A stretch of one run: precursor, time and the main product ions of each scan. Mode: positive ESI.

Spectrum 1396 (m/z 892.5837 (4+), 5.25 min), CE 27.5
283.265|12
309.280|100
310.282|19
328.117|10
388.597|9
463.227|10
508.092|11
540.326|10
1097.738|15
1330.456|12
1363.208|14
3111.809|17

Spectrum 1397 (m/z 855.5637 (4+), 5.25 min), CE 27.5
309.279|100
310.284|21
327.203|5
492.677|6
518.506|7
601.146|6
691.404|8
881.161|7

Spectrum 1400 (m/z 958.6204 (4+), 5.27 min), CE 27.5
307.265|6
309.280|100
310.283|20
510.519|6
564.674|6
754.007|7
2981.044|10
3019.237|9

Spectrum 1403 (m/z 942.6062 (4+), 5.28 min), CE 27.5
279.360|7
307.266|8
309.279|43
310.286|16
339.226|7
370.608|7
942.608|100
991.833|11
1076.382|9
1092.213|11
1568.748|10
2400.502|12
2495.056|13

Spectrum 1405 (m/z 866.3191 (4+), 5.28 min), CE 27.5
309.279|100
310.283|22
310.814|8
487.366|10
508.110|9
619.039|9
722.986|9
1075.397|12

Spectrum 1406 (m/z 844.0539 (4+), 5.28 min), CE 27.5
274.875|8
283.176|9
283.262|9
307.261|13
309.279|100
310.281|14
348.003|9
448.627|10
486.278|9
589.621|11
1596.921|12
1748.741|13
1806.005|14
2547.937|14

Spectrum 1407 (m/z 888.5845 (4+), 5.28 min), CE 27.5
290.643|6
309.279|100
310.284|16
530.977|8
726.966|8
2300.084|11
2784.794|10

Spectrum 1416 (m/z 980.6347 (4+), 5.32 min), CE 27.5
309.279|100
310.283|19
332.722|7
508.285|12
635.282|7
783.291|7
1595.654|8
1596.804|8
2071.384|8
2559.751|8
2993.197|10

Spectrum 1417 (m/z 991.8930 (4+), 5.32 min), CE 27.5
283.601|6
309.280|100
310.283|18
350.680|6
371.228|8
393.506|8
459.290|8
474.258|6
1163.397|8
1351.674|10
2156.000|9
2204.260|9
2561.670|10

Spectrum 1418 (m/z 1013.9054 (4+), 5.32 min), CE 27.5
283.176|8
309.279|100
309.456|8
310.283|23
344.920|9
414.846|10
754.259|11
1291.025|12
2020.058|13
3255.958|15

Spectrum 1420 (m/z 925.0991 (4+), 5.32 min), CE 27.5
258.152|9
283.175|11
307.265|11
309.280|100
310.284|24
352.006|9
416.453|11
563.500|10
1578.105|12

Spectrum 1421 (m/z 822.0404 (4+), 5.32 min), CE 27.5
307.266|26
308.271|10
309.279|100
310.284|14
665.167|12
796.819|13
889.484|11
1891.202|14

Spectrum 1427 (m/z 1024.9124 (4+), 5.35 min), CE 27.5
297.663|8
309.279|100
310.288|19
342.425|8
422.588|11
469.184|9
1885.963|11
2370.246|14
2983.989|16
3530.606|15

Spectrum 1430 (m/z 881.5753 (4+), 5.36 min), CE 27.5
279.680|11
293.679|11
305.551|13
307.263|10
309.280|100
310.284|27
347.066|12
1870.493|22
1926.478|16

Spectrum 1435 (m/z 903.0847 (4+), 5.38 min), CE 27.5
292.153|9
309.280|100
310.283|23
409.565|10
546.064|11
601.302|10
806.506|14
2370.179|16

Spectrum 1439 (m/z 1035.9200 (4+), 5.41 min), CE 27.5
283.694|9
309.279|100
310.282|23
332.102|10
1283.975|11
2705.923|15
3740.126|18

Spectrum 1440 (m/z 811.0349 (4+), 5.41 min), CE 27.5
280.930|8
294.754|8
307.264|18
308.269|8
309.279|100
310.283|11
336.071|9
374.958|10
675.042|9
1135.127|10
2981.770|18

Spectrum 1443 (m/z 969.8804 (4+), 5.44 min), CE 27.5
283.173|6
309.280|100
310.283|15
357.598|5
358.835|4
459.281|7
668.597|5
785.639|6
1275.121|6
1686.167|6

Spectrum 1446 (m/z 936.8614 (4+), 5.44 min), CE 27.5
259.018|5
283.176|11
283.263|7
307.263|6
309.280|100
310.283|16
311.288|7
371.227|8
472.244|7
508.065|7
660.027|6
1521.845|7
2047.124|7
2172.902|7

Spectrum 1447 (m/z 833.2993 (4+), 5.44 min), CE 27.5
307.265|9
309.280|100
310.283|15
319.652|5
327.205|7
410.146|5
449.376|5
559.779|6
678.621|7

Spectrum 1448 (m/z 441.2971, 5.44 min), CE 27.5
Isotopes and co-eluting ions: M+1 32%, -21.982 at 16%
59.981|18
77.942|16
91.950|72
147.871|21
273.287|21
315.157|18
441.292|100

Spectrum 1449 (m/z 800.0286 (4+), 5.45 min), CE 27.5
231.492|6
243.900|6
307.265|15
309.279|100
310.283|13
420.990|9
462.001|8
612.890|10
973.862|9
1210.032|10

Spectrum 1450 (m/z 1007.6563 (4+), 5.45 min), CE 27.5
283.264|33
286.823|23
309.281|100
340.135|26
360.760|24
1016.494|27
1525.268|39
1654.506|32
2255.505|30

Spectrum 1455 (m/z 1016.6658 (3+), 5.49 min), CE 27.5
275.908|14
307.265|19
309.280|100
325.859|13
397.715|14
455.034|15
539.647|19
626.813|15
884.838|19
1001.023|19
3045.890|23

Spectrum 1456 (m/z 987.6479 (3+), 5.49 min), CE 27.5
260.853|8
307.262|18
309.279|100
310.283|21
401.229|12
406.799|11
874.090|13

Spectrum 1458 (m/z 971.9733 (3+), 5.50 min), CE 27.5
307.264|32
309.279|100
371.180|15
508.341|34
525.977|16
2336.867|27

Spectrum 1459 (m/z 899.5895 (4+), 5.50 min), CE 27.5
309.280|100
310.284|19
341.718|6
384.823|6
589.462|7
688.482|8
1043.653|8

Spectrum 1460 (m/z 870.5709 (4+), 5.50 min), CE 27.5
283.263|11
290.957|10
295.985|9
301.900|9
309.280|100
310.283|25
373.447|10
374.619|11
585.492|12
628.334|13
951.973|13
1502.130|18

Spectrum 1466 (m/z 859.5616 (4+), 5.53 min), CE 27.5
283.264|17
309.280|100
310.282|20
500.155|15
630.277|15
2262.933|20

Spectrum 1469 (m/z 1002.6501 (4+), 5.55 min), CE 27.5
274.183|5
307.265|6
309.279|100
310.284|23
311.288|6
415.255|5
1541.395|7

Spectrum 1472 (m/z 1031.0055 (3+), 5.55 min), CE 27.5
228.480|14
250.979|14
307.263|33
309.280|100
310.282|16
463.972|18
518.366|17
553.574|16
871.541|17
1258.728|21
2320.109|27
2718.318|28
2790.247|25

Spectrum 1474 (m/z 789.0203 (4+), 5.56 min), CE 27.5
254.137|7
307.264|12
309.279|100
310.283|13
349.803|7
391.265|9
500.329|10
633.047|9
689.349|9
1841.245|10
2365.214|11

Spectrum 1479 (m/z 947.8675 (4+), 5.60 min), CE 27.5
283.177|5
309.279|100
310.284|19
319.012|4
327.201|5
371.227|6
687.501|5
723.378|5
860.632|4
1408.875|6
2048.436|6
2488.156|7
3417.493|7

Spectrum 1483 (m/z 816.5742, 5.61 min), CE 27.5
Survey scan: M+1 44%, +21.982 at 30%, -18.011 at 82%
89.060|13
91.947|5
91.952|18
92.028|4
113.893|4
133.086|8
184.074|100
260.175|4
265.877|4
309.280|10
459.544|5
508.354|5
511.539|4
652.686|4

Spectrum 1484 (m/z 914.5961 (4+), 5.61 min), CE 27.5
278.254|4
283.175|5
309.280|100
310.283|20
327.201|5
451.500|5
518.818|4
871.423|5
1102.235|5
1261.363|6
1744.784|5

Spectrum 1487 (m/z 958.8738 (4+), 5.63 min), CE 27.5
307.262|6
309.279|100
310.283|23
327.204|3
328.204|5
371.228|5
656.799|4
869.171|5
2998.281|6
3582.274|6

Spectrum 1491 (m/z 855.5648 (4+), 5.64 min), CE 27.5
237.715|4
309.279|100
310.283|23
419.477|5
508.378|6
553.316|6
651.389|23
766.412|6
1041.825|6
1789.595|8

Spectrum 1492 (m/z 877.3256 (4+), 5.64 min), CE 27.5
283.263|10
299.810|7
309.279|100
310.283|19
329.410|7
331.376|8
338.781|8
433.758|8
611.411|9
947.786|10
1596.139|13
2124.785|13

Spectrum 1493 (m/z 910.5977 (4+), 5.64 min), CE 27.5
273.472|9
292.386|9
309.279|100
310.283|23
479.550|11

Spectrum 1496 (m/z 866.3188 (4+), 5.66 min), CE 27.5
309.279|100
309.983|5
310.284|14
326.270|5
418.461|5
446.651|5
502.669|6
508.461|10
590.642|7
706.728|6
711.502|7
1115.187|6
1589.988|7
3107.093|8

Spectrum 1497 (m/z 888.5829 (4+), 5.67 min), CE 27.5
255.851|5
309.279|100
310.284|20
1052.403|8
1800.186|10
2864.917|11
3431.610|9

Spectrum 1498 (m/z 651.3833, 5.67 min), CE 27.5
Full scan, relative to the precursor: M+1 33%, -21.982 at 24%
53.902|4
91.951|19
104.993|5
116.992|6
184.074|41
185.077|7
223.020|14
242.791|5
264.200|5
291.125|5
292.883|6
475.354|5
651.386|100

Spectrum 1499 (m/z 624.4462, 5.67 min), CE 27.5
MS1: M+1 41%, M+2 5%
51.059|33
69.956|44
89.060|39
91.948|95
91.954|100
165.091|79
166.085|40
245.725|52
262.718|42
287.743|44
332.407|42
491.027|56

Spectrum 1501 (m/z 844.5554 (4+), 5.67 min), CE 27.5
239.151|4
285.995|4
309.279|100
309.315|7
310.282|13
359.925|5
365.733|4
606.567|4
634.639|4
661.484|10
785.478|7
1083.931|5
1517.701|6
1827.776|8

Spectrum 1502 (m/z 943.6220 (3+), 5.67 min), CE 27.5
216.569|5
271.543|6
283.176|6
304.869|5
307.263|5
309.279|100
310.282|24
326.536|5
374.344|5
389.219|7
397.930|6
399.482|6
771.501|7
2465.449|9

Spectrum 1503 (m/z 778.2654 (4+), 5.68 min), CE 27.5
266.359|8
283.264|10
309.279|100
310.282|23
399.624|9
409.305|10
442.047|11
571.154|11
652.391|21
869.056|11
1591.519|16
2253.774|14

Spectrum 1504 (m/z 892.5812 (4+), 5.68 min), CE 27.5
278.573|9
283.262|10
309.280|100
310.284|26
365.622|10
399.161|10
433.801|9
831.719|11
855.843|11
1434.189|13
1676.738|16
2557.430|16

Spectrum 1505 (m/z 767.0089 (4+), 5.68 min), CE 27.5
309.279|100
310.283|18
353.359|8
651.383|11
953.297|12
1001.152|14
1064.566|12

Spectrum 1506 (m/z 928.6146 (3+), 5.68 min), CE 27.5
212.812|6
267.829|8
307.263|12
307.984|8
309.280|100
310.281|18
335.452|9
1282.311|10
1314.400|12
1745.906|12

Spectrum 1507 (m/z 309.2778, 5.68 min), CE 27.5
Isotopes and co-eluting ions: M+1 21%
50.067|39
56.898|47
72.080|41
72.994|56
87.889|43
91.952|58
101.951|48
139.920|50
182.778|49
189.978|61
262.725|55
309.281|100

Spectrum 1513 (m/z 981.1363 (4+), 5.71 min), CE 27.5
274.597|7
300.279|8
309.279|100
310.284|26
311.283|7
331.583|8
408.035|8
494.518|8
500.101|8
679.129|10
842.797|10
2260.668|11
2732.609|12
2853.330|12

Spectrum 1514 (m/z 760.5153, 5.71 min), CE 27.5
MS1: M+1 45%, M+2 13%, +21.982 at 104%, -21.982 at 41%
89.060|2
91.952|3
148.004|100
184.074|4
376.261|3
395.257|5
484.251|3
502.261|16
520.270|4

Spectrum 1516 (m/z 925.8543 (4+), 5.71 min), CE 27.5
255.727|4
309.280|100
309.315|7
310.284|16
337.275|35
357.113|5
366.421|5
556.375|5
782.502|7
1645.841|7
1738.536|7

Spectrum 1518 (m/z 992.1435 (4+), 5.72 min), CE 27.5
298.999|7
309.279|100
310.282|25
332.870|8
390.421|7
432.278|10
579.369|9
610.355|9
809.467|9
841.487|9
917.424|10
1133.650|10
3612.044|12

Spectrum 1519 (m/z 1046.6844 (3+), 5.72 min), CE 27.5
309.279|100
310.283|27
330.262|11
638.694|16
737.019|14
753.634|14
782.501|35
830.303|13
892.492|15
1065.602|14
1176.591|17
1467.328|16
2187.899|18
3102.319|18

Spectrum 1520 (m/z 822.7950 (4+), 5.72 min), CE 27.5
305.555|4
309.279|100
310.283|31
367.750|5
486.348|5
549.935|5
550.068|6
639.222|6
639.496|22
763.492|18
886.650|5
917.028|6
1453.730|7
2051.429|8

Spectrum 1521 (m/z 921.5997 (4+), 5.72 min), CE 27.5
309.280|100
310.284|9
437.967|10
467.898|12
785.505|35
815.552|11
1781.565|14
3334.591|13
3417.814|14

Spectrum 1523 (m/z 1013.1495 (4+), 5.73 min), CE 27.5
309.281|100
391.361|24
412.261|20
491.232|24
633.547|25
847.166|30
893.830|25
929.028|24
1232.036|26
2886.612|31

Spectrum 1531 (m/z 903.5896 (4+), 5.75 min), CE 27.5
282.077|6
309.279|100
310.283|17
406.675|8
499.572|7
712.796|10
783.505|10
1603.749|10
1724.761|10
2562.727|11
3121.344|13
3504.641|12

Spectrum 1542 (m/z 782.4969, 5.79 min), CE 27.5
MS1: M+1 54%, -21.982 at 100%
86.940|2
86.945|5
89.060|4
91.949|2
133.086|3
177.170|2
184.074|33
256.942|2
309.281|4
782.500|100

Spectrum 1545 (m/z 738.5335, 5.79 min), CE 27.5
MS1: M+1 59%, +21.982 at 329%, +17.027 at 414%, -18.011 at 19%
59.062|39
89.060|94
91.948|73
91.954|100
127.985|42
184.075|54
288.030|46
291.963|50
309.280|46
406.157|50
411.000|52
487.430|93
585.302|55
696.795|52

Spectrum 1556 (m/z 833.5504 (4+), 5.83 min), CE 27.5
263.677|4
271.938|4
283.175|5
283.259|5
303.184|5
309.279|100
310.283|27
353.220|5
761.467|6
914.657|6
1485.014|7

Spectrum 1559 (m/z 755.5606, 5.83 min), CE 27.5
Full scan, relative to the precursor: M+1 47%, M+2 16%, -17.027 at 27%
89.060|76
91.948|62
91.954|100
131.835|30
133.087|53
309.280|72
392.174|31
563.593|34

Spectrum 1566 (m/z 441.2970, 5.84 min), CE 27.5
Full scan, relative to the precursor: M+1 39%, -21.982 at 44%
64.082|7
91.950|22
135.819|8
150.007|8
191.136|8
226.170|8
232.988|9
338.014|8
441.299|100

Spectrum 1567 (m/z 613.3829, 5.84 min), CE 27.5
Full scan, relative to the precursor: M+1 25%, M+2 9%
91.953|100
110.108|23
146.983|68
239.731|24
429.857|26
508.106|33
508.196|24
515.380|27
598.180|24

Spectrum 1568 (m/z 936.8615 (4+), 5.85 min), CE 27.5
283.177|8
307.263|8
309.280|100
310.284|24
375.785|7
564.948|9
695.661|9
763.477|9
783.504|11
1267.104|10
1447.747|9
1853.678|10
3474.921|11
3495.175|13

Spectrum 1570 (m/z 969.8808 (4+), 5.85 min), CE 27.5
268.557|12
309.279|100
310.284|31
562.655|16
624.554|17
1101.966|18
1113.972|21

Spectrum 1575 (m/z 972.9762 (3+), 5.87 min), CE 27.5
285.204|4
307.264|6
309.280|100
310.283|14
777.146|7
1071.646|7
1236.859|7
1351.875|7
1551.860|7
2449.125|7
2505.974|7
2704.317|8

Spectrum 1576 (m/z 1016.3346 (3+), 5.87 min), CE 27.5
222.721|5
235.170|6
296.533|6
307.265|14
309.279|100
310.283|11
338.902|8
628.236|9
789.467|9
834.293|8
956.854|8
1125.922|9
1868.659|11
2256.548|10

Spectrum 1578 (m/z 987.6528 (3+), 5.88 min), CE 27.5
221.139|5
228.657|5
283.176|5
307.263|5
309.279|100
310.284|16
409.440|5
507.887|6
700.250|7
702.153|6
783.511|15
1059.182|6
1280.097|7
2176.640|9

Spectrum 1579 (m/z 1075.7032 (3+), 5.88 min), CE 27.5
309.279|100
452.641|14
495.071|14
536.579|14
590.116|14
928.169|17
973.512|16
1171.315|18
1821.351|18

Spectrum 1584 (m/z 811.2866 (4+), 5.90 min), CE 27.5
235.496|4
280.863|5
283.265|4
309.279|100
310.282|14
316.115|4
456.778|4
528.133|4
567.261|5
613.239|5
660.874|5
680.081|5

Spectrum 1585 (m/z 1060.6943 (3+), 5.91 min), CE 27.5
259.442|14
301.967|13
309.280|100
316.726|13
339.516|13
1243.034|17

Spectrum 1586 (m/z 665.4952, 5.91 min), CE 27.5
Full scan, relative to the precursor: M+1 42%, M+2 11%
56.920|3
63.906|3
73.903|4
73.944|6
76.093|3
91.948|8
91.954|16
128.160|4
357.896|4
385.011|4
407.965|4
409.256|11
665.498|100

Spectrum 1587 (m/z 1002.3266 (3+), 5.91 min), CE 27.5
239.150|5
276.551|4
307.266|7
309.279|100
309.314|5
310.285|22
327.201|5
619.070|5
759.269|7
1120.461|6
1533.177|8
2811.915|8

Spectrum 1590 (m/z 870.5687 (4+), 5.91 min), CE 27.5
277.959|10
309.280|100
310.284|23
351.896|9
372.392|11
440.597|11
1256.566|13
1648.888|14

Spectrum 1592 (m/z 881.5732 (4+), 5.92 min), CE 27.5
263.420|13
309.279|100
310.283|19
459.031|17
507.948|16
614.633|19
1478.378|21
2296.573|21
2339.552|25
2898.593|23

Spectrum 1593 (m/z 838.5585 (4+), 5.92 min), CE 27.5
283.265|21
309.280|100
310.286|20
397.613|15
510.691|16
655.491|37
726.946|15
779.489|49
798.301|18
872.300|15
1155.531|16
1331.892|19
1678.056|18
1999.453|18

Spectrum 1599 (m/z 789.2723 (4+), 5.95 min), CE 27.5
218.427|4
227.784|5
233.872|4
234.565|5
254.820|5
278.107|5
309.279|100
310.284|20
400.582|5
1002.898|6
1135.644|7

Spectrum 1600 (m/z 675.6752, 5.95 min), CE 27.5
61.052|7
80.084|7
91.953|37
113.021|7
184.074|100
185.078|20
186.078|7
309.279|9
326.806|7

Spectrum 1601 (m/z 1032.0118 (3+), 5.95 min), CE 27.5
221.138|5
226.422|4
308.327|5
309.279|100
310.284|22
341.859|6
429.921|6
487.316|5
506.995|6

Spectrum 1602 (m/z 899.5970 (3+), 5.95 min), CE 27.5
238.860|6
289.884|7
309.279|100
310.283|25
596.213|9
603.218|8
1650.181|9
1739.415|9

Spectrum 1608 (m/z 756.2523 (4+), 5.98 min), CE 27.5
243.165|9
265.643|9
309.279|100
310.284|17
535.916|13
572.934|11
785.347|14
2970.186|16

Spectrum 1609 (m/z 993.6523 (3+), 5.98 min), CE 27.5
259.861|15
283.264|54
293.285|15
309.279|100
310.283|20
610.486|19
845.148|23
1053.797|22
1770.806|27
2032.270|27
2727.804|26

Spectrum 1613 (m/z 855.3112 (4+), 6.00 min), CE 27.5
309.279|100
310.283|17
380.870|6
434.180|7
2599.478|9

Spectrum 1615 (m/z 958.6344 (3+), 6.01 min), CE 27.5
202.722|4
309.279|100
310.283|22
679.586|6
1308.536|7
1439.432|6
1533.055|6
2510.515|6

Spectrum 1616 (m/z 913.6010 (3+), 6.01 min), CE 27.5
200.132|8
307.262|12
309.280|100
396.913|12
615.023|13

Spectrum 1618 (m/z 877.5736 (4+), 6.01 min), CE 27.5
251.444|9
285.561|10
309.279|100
355.932|9
1025.937|12
1246.062|16
1432.436|15

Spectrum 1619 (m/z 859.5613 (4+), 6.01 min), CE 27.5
309.278|100
336.984|15
373.885|17
391.211|15
394.031|16
429.073|16
446.474|17
874.272|23
1608.048|24
2011.968|24
2139.852|22

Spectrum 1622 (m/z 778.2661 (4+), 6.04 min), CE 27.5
266.423|5
309.280|100
310.283|15
389.413|5
1680.668|7
1839.969|9
2479.839|9

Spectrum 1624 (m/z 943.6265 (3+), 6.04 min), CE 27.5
241.330|5
249.513|5
283.175|4
309.279|100
310.284|18
507.896|6
507.959|7
662.958|5
1737.361|6
2588.141|7

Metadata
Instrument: Thermo Q Exactive Orbitrap
Run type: pooled QC
Sample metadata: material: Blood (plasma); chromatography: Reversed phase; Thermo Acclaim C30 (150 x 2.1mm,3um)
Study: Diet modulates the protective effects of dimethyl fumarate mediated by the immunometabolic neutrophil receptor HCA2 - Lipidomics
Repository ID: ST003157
